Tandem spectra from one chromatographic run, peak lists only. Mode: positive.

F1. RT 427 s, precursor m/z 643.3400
>50%: m/z 643.3493
4-15%: m/z 373.3015 512.9623 599.2196 602.0820 361.9600 482.5759 436.4537 175.0349 327.1324 615.2921
<4%: m/z 267.1330 406.1465 117.0514 121.1003 388.1990 599.7625 342.1613 291.1298 557.3384 314.0333 511.1526 535.3015 614.8405 256.1554 371.2254 375.9185 632.1254 99.0768 365.0863 445.1071 540.9396 608.2883 81.0725 200.2013 210.1452

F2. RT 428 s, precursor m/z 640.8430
>50%: m/z 599.1721 470.1819 191.1019 623.2515 114.0946 277.0298 209.1191 569.3065 559.8466 497.2113 368.8773 631.8573 632.8411 411.1797
15-50%: m/z 362.1447 623.3624 99.9865 151.0760 361.1979 447.7556 576.5165 169.0835 420.2244 431.7285 476.1934 578.0881 606.2199 631.8373 309.2224 311.0059 549.9612 600.9428 64.9793 226.1299 265.1006 278.1765

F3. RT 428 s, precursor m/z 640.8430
>50%: m/z 625.6703 254.1585 541.1024 604.7227 597.3245 173.0756 202.1064 466.3654 567.5950
15-50%: m/z 571.3245 309.1302 329.0160 337.1180 329.1765 381.2583 598.2850 369.1731 458.7706 213.1127 405.1298 474.0753 612.3382 246.1711 326.1944 349.1831 186.0829 287.1312 295.1210 387.7006 623.2149

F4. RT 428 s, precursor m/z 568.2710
>50%: m/z 175.1528 114.0969 413.1696 320.1119 454.1077 540.2654 319.0991 464.2682 454.2875 486.9753 511.3137
15-50%: m/z 139.0747 466.7647 502.2439 521.2593 455.3552 478.2246 539.2658 552.2411 348.1530 474.7403 487.3156 492.1536 492.7529 508.2523 279.1614 369.0375 497.3712 522.1664 529.2783 535.7748 306.1837 342.0970 440.2012 493.8170 497.8932

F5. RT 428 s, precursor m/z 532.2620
>50%: m/z 487.2455 99.0433 363.6708 136.0580 199.0903 413.4587 274.1240 447.2693 203.1152 473.2079
15-50%: m/z 217.1092 440.2328 439.2654 459.2790 246.1217 275.1227 466.2188 516.3729 482.1436 324.0027 337.1467 349.1834 392.9088 410.9621 180.0773 295.1462 394.1536 514.3541 210.0779 261.9610 89.0374 352.2024 374.2583 491.2999 519.0885 287.1214

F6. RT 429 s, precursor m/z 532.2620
>50%: m/z 99.0466 522.8124 450.7316 331.1733
15-50%: m/z 226.1539 167.1117 81.0714 491.1851 142.0621 182.9939 492.3174 133.0873 223.1650 297.1593 406.2053 464.2214 126.9756 202.1035 327.0786 140.0658 155.0322 263.1643 305.1369 492.2467 73.0663 217.1287 230.1059 399.1278 420.1422 461.2763 202.0923

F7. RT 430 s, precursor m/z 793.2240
>50%: m/z 255.9870 694.0931 447.6531 606.6785 586.2094 771.4091 618.3658 746.9032
15-50%: m/z 785.9495 382.0540 494.9988 305.1194 383.1646 505.3816 540.0131 305.1489 627.6869 740.3209 756.8909 775.4127 343.1567 455.2628 737.0051 404.2790 309.2056 332.1521 382.8035 499.9892 578.9804 734.9142 758.3456

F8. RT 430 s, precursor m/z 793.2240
>50%: m/z 793.2302
4-15%: m/z 538.3287 616.0119 771.2747 322.2543 548.1809 99.0414 277.0221 509.2688 569.1186 749.7740 766.1426 776.3702 570.1782 730.2155 750.7453 658.7880 237.0957 330.1913 430.9242 631.7439 670.9612 675.2396

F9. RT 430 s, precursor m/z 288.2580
>50%: m/z 106.0928 106.0857
15-50%: m/z 242.2487 88.0757 288.2540 159.0630 270.2446
4-15%: m/z 274.1016 107.0969 70.0661 270.2776 270.2168 271.2864 107.0865 128.1242 69.0691 127.1133 200.0938 201.1256 232.1671 148.9723 247.1833 270.2897 102.0497 131.0843 162.1264 254.1575 229.1709 168.0900 243.2028 271.1359 228.1702 268.1308 156.0848 191.1145 230.1750

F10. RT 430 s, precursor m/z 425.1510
>50%: m/z 263.1918 259.1830 125.0989 211.0960 243.0632
15-50%: m/z 284.8962 385.1464 316.1978 161.1328 273.1867 344.1539 261.0080 221.0961 391.1925 168.0697 205.9381 214.8785 326.8747 328.3040 355.2089 101.0592 139.0769 199.1855 272.1631 272.2454 385.1602 385.2308 397.1671 147.1180 248.1138 260.1339 262.1109 365.1658 379.1826 408.2945

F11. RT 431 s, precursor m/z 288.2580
>50%: m/z 288.2617 88.0777
15-50%: m/z 106.0862 270.2874 120.0993 270.2266 169.1034 119.0758 215.1543
4-15%: m/z 106.0916 189.0036 235.0616 242.2488 70.0639 105.0668 131.0942 88.0717 231.1949 224.1532 130.0554 242.1907 242.2352 201.1650 244.2632 253.2004 261.1299 145.0637 187.1040 200.1230 71.0700 148.0675 162.1377 165.0809 206.0183 243.1032 270.2740

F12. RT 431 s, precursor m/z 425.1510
>50%: m/z 425.1541 397.1469 227.1461 291.1064
15-50%: m/z 385.1534 351.1908 385.2264 337.1660 338.8061 81.0627 148.0232 226.1369 307.0812 361.2141 239.0914 301.9389 114.0810 255.1578 407.2967 112.1091 322.2158 385.2371 149.0196 198.9338 279.2454 299.0706 339.0331 344.2244 384.2064 181.0898 329.1449 342.8553 367.2357 368.2519 195.0968 202.9551

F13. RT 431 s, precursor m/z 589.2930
>50%: m/z 349.2900 286.9258 197.1223 281.1141 466.9514 435.0716 554.8062 428.2261 536.3035 316.9905 559.2358
15-50%: m/z 477.4562 331.1689 394.1872 209.1641 251.1800 453.5247 461.1840 548.9652 561.7778 413.3384 558.2192 222.8396 544.2519 320.2344 450.2295 454.0027 507.9490 360.2603 388.0278 408.3660 557.2794 191.0693 298.8874 322.9090 544.2378

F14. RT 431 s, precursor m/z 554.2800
>50%: m/z 313.1500 445.1085 264.8913 283.1628 461.1307 187.0379 482.8881 366.2028 401.2133 426.4161
15-50%: m/z 511.3076 480.3232 114.0994 400.1490 521.2898 391.2676 99.0486 167.1117 227.0883 420.2010 456.0392 224.1212 358.2682 445.1846 89.0605 157.1260 184.8856 188.0742 425.1780 476.7739 494.7910 177.1141 293.2058 335.1895 380.0530 433.0517

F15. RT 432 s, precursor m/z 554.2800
>50%: m/z 535.3330 525.7247 340.1778 439.2480 180.0228 301.1608 505.2813 342.0938 284.0125
15-50%: m/z 315.2022 536.2780 117.0830 383.2698 290.1535 338.0329 509.2272 545.7999 89.0584 230.0447 473.2216 133.0830 409.1809 413.1583 332.1697 341.6726 375.1937 425.1189 426.9670 470.1909 545.3002 404.1312 513.2287 217.1026 270.1053 287.1704

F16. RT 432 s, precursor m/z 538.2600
>50%: m/z 347.2304 297.1145 509.2544
15-50%: m/z 282.1118 210.1470 89.0665 505.7599 489.2644 134.0583 348.0989 433.2292 413.2183 509.7656 509.3578 529.2861 156.0934 392.1080 493.2686 291.1939 241.1379 245.9689 295.0936 185.1295 462.4090 164.0783 389.3278 509.8752 529.2689 177.1108 187.0409 275.8845 312.1200 474.2916 516.2467 529.7668 171.0647

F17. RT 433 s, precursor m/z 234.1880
>50%: m/z 234.1874
15-50%: m/z 163.1404 191.1699 149.1223
4-15%: m/z 106.0670 156.0736 81.0342 133.0079 115.0342 124.0839 131.0809 178.1647 218.0980 119.0912 143.0349 79.0519 117.0653 177.1647 120.0824 132.0454 136.1175 178.0764 179.1388 202.0804 148.9603 161.0447 220.0723 107.0722 221.1182 163.1323 173.0778 105.0631 109.1011 135.1199 145.0583 150.1171

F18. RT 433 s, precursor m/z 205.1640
>50%: m/z 107.0868
15-50%: m/z 93.0680 81.0702 91.0558 93.0743 81.0758 105.0693 95.0854 149.1323
4-15%: m/z 179.0904 121.1022 91.0488 67.0514 109.1047 191.0895 79.0577 135.1258 82.9849 93.0342 123.1262 133.0910 190.0696 67.0551 107.0458 178.0713 69.0681 123.1146 133.1016 159.0826
<4%: m/z 57.0756 124.1201 135.1025 135.1096 164.0628 79.0516 121.0244

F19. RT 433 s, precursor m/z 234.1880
>50%: m/z 106.0674 234.1845 149.1232 133.1071 162.1331 177.1532 151.9175 131.0894
15-50%: m/z 93.0702 129.0690 148.1066 139.0930 193.0898 134.0605 207.1340 191.0879 109.1054 187.1139 221.1258 188.1401 135.1109 151.0268 105.0771 147.0972 153.0414 126.9511 161.0646 164.1431 91.0549 134.0961 147.9943 152.1076 181.0977 192.0876 192.1718 106.0757

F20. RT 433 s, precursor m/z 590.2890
>50%: m/z 590.2864
15-50%: m/z 546.2618 550.3714 385.1709 563.9388 229.1110 503.7749 94.0420 97.0646 276.1394 327.0261 361.0864 403.1736 430.9899
4-15%: m/z 282.2167 410.2125 537.2250 333.2361 528.4868 545.2174 99.0423 114.0921 210.0996 245.1180 275.1689 376.7017 394.2313 394.8487 405.2180 531.9324 549.2278 318.0978 325.2729 332.0109 575.3535

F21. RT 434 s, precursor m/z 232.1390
>50%: m/z 105.0707
15-50%: m/z 217.0949
4-15%: m/z 150.0992 91.0545 176.0682 122.0722 190.0879 104.9589 130.0813 151.0338 202.0779 106.0736 150.9220 218.1212 115.0563 157.0564 203.0955 204.0864 90.9122 150.0452 177.0444 108.0763 117.0648 133.0868 144.0878 147.0820 121.0687 215.1347 103.0581 145.1043 151.0141 189.0687 201.0806

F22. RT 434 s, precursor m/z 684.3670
>50%: m/z 684.3761
4-15%: m/z 654.8779 644.3296 463.2424 665.3181 450.1739 496.7113 532.2333 559.0649 287.1529 394.0341 522.2280 410.2209 568.7463 315.1748 538.9485 566.0369
<4%: m/z 339.1421 471.2769 521.7838 533.2922 563.1724 608.2081 265.1032 317.1716 372.8933 462.8564 483.2959

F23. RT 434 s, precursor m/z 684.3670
>50%: m/z 684.3766
4-15%: m/z 425.2234 520.2440 328.1774 675.8552 190.0753 450.2363 521.2660 133.0910
<4%: m/z 181.0467 245.0993 486.7580 524.4012 123.0545 496.2601 589.4166 428.1189 571.4619 163.9798 305.1730 359.1521 387.1528 442.1498 587.3112 638.0959 667.2679

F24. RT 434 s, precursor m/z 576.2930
>50%: m/z 225.1103 527.2953 342.1972 513.2893 134.0432 379.1387 441.2275 497.1937 492.2500 450.5056 360.1739 379.8235 412.2106
15-50%: m/z 221.1145 347.1528 246.1441 294.2646 427.2188 365.9944 533.1677 534.9643 184.1024 299.1815 419.0514 424.2269 531.3040 538.2021 163.0789 558.4001 420.7272 462.2434 495.1825

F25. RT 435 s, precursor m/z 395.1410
>50%: m/z 355.1899 245.1958 290.1163
15-50%: m/z 349.1621 251.0912 327.1092 359.2586 224.2034 252.0757 178.0768 196.1998 276.2329 123.1133 317.1480 276.6978 317.1119 114.0904 121.1006 187.1251 213.1154 229.0521 277.8045 355.1755 127.0748 312.9999

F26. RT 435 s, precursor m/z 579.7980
>50%: m/z 227.1226 569.2312 438.7453 214.0352 490.1464 398.2748 418.2701 337.1376 158.0302 160.0505 564.2681 211.1760 221.1119 291.1323 305.1493 444.1133 151.1038 447.2656 455.2494 133.0735 211.0951 260.1624 264.1948 335.1793 348.0970 500.3375 523.4946 543.3077 551.2688 534.1760 551.6426
15-50%: m/z 54.0536 252.9836 322.8151 327.7450 343.1147

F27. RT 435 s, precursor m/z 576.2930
>50%: m/z 481.1001 559.3396 145.1035 299.1776 490.1334
15-50%: m/z 568.3026 393.2027 546.8131 379.2016 545.3123 327.1208 421.2303 287.1522 109.1043 100.1114 465.2585 504.2534 133.0925 185.0263 468.3004 503.2966 412.8632 490.1135 515.2037 440.1453 460.7672 499.1415 240.1438 451.1754 461.7086 103.9821 113.0608 285.1115

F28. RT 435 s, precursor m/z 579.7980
>50%: m/z 579.7928
15-50%: m/z 497.2567 320.1728 521.2365 550.7907 148.0561 544.2245 383.2144 494.1139 365.2001 461.0149 423.0668 552.2809 227.0869 279.1830 294.0905 468.2295 483.2798 177.1116 203.0963 316.1992 127.0202 190.1233 269.1013 320.1250 339.0164 469.0438 504.0928 545.1329 556.3103 197.1374 343.1733 382.1344 463.3160 465.7810 547.4026

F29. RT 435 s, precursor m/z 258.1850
>50%: m/z 146.1033 157.0776 146.0553 229.0845 132.0481 187.1390 120.0827
15-50%: m/z 172.1214 95.0876 174.0528 80.0541 244.2010 247.1579 172.1058 186.1269 200.1381 154.0726 162.1275 167.0798 174.1273 228.1756 239.1756 244.0902 145.0612 154.1289 214.1605 215.1702 129.0668 130.9237 136.9279 175.9264 258.1854 91.0547 127.0518 149.1310 171.1015

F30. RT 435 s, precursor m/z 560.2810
>50%: m/z 501.3232 346.2812 485.3391 478.4709 525.0181 221.1228 231.0523 233.0876 531.2696 412.2983 265.1138 538.9865 283.0847 525.1578 69.0332 261.0685 324.1994 179.9993 312.9312
15-50%: m/z 191.1416 226.1014 283.1336 361.2510 414.9001 469.1464 520.2657 340.1939 345.1860 359.1612 531.7857 331.0993 335.1274 477.2220 534.1933 543.2921

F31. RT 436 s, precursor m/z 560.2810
>50%: m/z 143.1085 346.0534 421.0154 374.1505 375.6825 296.1985 336.1072 418.3488 346.1939 554.3769
15-50%: m/z 439.7279 445.2480 515.0677 458.3482 551.7882 365.2668 471.0591 307.1795 370.2804 447.2479 412.1668 434.2594 319.2251 334.2109 467.9718 477.1914 516.2694 551.7266 216.0871 442.2115 229.1925 292.1852 328.2044 474.1935

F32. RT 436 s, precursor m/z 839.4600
>50%: m/z 839.4632
4-15%: m/z 799.9990
<4%: m/z 716.9699 424.1476 654.1469 634.9804 664.8021 498.2542 582.9575 752.1183 804.4501 701.3198 772.1820 739.9579 414.0867 566.3752 747.1457 777.9547 810.8578

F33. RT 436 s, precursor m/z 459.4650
>50%: m/z 230.2489
4-15%: m/z 178.1219 242.2892 231.2495 403.1564 282.1468 397.2249 241.1653 379.1385 443.2197
<4%: m/z 299.1708 411.0125 455.2174 220.1293 277.1259 391.2340 220.0191 282.0663 349.2326 360.3049 281.0931 173.0735 173.9983 244.1510 288.1203 350.0661 397.2511 416.2836 241.1566 241.1731 252.0841 275.1390 419.0565 137.0189 360.8069 420.1385

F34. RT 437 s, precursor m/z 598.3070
>50%: m/z 485.7677 285.2190 179.1057 132.0117 497.2491 461.9147 217.1226 391.9853 89.0569 300.1715 469.0521
15-50%: m/z 163.0501 247.1297 312.6913 217.1154 217.1055 286.2338 400.0187 448.2837 557.3107 583.3137 281.9822 308.1935 329.1776 463.1956 334.1748 508.2402 550.2503 133.0894 143.0895 177.1219 317.1666 336.1164 365.2096 397.0982 442.1074

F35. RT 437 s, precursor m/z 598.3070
>50%: m/z 239.0721 554.3294 270.2109 327.1187 535.3090
15-50%: m/z 389.1061 531.2730 368.2299 407.1981 440.1770 181.0874 312.1939 409.2520 437.2649 466.2694 445.0883 301.0725 569.3201 390.2425 413.2294 148.0461 235.0809 514.3433 89.0640 284.2177 373.2112 321.1263 397.2607 487.3095 555.2680 568.2165 107.0874 135.0787 274.1185 417.1870 242.1727

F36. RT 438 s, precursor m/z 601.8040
>50%: m/z 545.2784 277.2040 115.9640 572.8278 333.1876 580.8374 186.1338 80.0594 592.8214 135.0782 355.6891 574.3051 537.1070 556.3386 412.2040 524.1233 313.1672 281.1891 521.2915 128.9427 374.0584 419.2876 424.1805 564.2842
15-50%: m/z 497.7413 556.7864 561.2563 573.2878 215.0518 387.2413 479.0622 501.8368 585.2501

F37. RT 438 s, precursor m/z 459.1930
>50%: m/z 403.1578 340.8176 431.0424 221.0944 335.0451 459.1862 131.0895 257.0473 170.0798 289.0287
15-50%: m/z 103.0152 342.2164 375.2098 189.0168 455.0280 199.0544 267.2223 275.1171 400.2479 173.1012 243.0641 443.7973 375.1331 238.2273 334.2802 336.8136 383.1841 135.1149 419.1234 442.2074 105.0687 367.2912 268.1075 339.2499 419.1844

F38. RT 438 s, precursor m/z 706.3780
>50%: m/z 585.0879 175.1325 489.0830 378.1692
15-50%: m/z 376.7374 578.6102 561.9708 617.0927 201.0692 494.0280 227.0983 540.1633 587.3027 616.6029 215.0237 499.5072 522.3003 622.2130 693.3589 440.8359 506.3736 561.2661 697.2537 303.0916 513.1320 558.9692

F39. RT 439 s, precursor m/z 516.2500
>50%: m/z 283.1838 459.3472 247.1228 473.7393 367.0994 437.2312 121.0552 498.3405 434.2971 335.1822 420.0055 381.2007
15-50%: m/z 99.0477 240.9714 151.0358 248.8655 289.2267 336.9525 299.1420 402.2070 321.1471 339.1633 261.1940 262.1820 379.0132 458.2410 499.2534 205.0554 345.0174 441.1981 507.2689

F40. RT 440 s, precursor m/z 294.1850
>50%: m/z 202.0536 151.1153 182.1174 105.0690
15-50%: m/z 209.1159 192.1062 109.1059 213.1266 79.0560 126.9545 195.1157 95.0839 164.1064 173.1379 205.1091 251.1592 264.1734 137.0122 237.1214 95.0313 99.0790 131.0888 135.0153 240.0830 253.1638 265.1104 138.9962 113.0692 117.0722 186.1228 93.0682 139.9603 148.0171 164.0575 239.1703 121.0007

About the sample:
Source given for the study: cover crops
Preparation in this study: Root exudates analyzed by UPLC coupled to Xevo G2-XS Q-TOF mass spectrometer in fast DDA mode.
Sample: material: root exudate
Title: CoverCrop RootExudates LCMS/MS DDA
Accession: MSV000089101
